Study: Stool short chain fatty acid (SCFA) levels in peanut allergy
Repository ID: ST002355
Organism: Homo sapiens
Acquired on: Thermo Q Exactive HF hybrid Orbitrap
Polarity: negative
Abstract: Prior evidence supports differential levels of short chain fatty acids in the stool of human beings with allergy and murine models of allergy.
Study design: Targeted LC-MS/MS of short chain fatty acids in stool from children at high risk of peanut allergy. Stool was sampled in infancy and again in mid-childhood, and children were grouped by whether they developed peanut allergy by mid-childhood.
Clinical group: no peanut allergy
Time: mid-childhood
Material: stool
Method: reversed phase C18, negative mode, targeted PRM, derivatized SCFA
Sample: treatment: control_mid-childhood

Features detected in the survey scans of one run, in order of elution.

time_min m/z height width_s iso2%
5.73 179.0285 1.2e4 2 -
5.73 292.0344 1.2e4 2 -
5.73 342.9479 1.0e4 2 -
5.73 296.9724 3.1e4 5 -
5.73 450.0718 2.5e4 4 -
5.73 273.0924 2.2e4 6 -
5.73 448.0714 2.2e4 5 -
5.73 197.8117 1.8e4 4 -
5.73 411.8942 1.7e4 9 -
5.73 235.8615 1.6e4 17 -
5.73 301.1236 1.5e4 2 -
5.73 321.9042 1.2e4 2 -
5.74 200.9973 2.1e4 5 -
5.74 379.9224 1.9e4 36 -
5.74 322.9046 1.9e4 9 -
5.74 196.3433 1.5e4 5 -
5.74 193.3413 1.1e4 4 -
5.74 410.9896 2.8e4 5 -
5.74 445.0524 2.4e4 5 -
5.74 447.0529 2.4e4 5 -
5.74 343.0068 2.1e4 4 -
5.74 282.0734 2.0e4 6 -
5.75 300.9968 2.5e4 3 -
5.75 399.9576 2.3e4 5 -
5.75 293.9537 2.3e4 6 -
5.75 273.9837 2.1e4 5 -
5.75 150.0188 2.0e4 7 -
5.75 333.0513 1.4e4 6 -
5.75 203.3272 3.0e4 4 -
5.75 200.1655 2.1e4 3 -
5.75 263.0482 1.9e4 3 -
5.75 180.9295 1.2e4 8 -
5.76 311.9348 3.0e4 200 -
5.76 232.0462 2.7e4 6 -
5.76 292.0249 2.6e4 5 -
5.76 264.9347 2.5e4 4 -
5.76 289.0240 2.2e4 2 -
5.76 271.0135 1.8e4 2 -
5.76 288.9536 1.8e4 79 -
5.76 330.0324 1.6e4 3 -
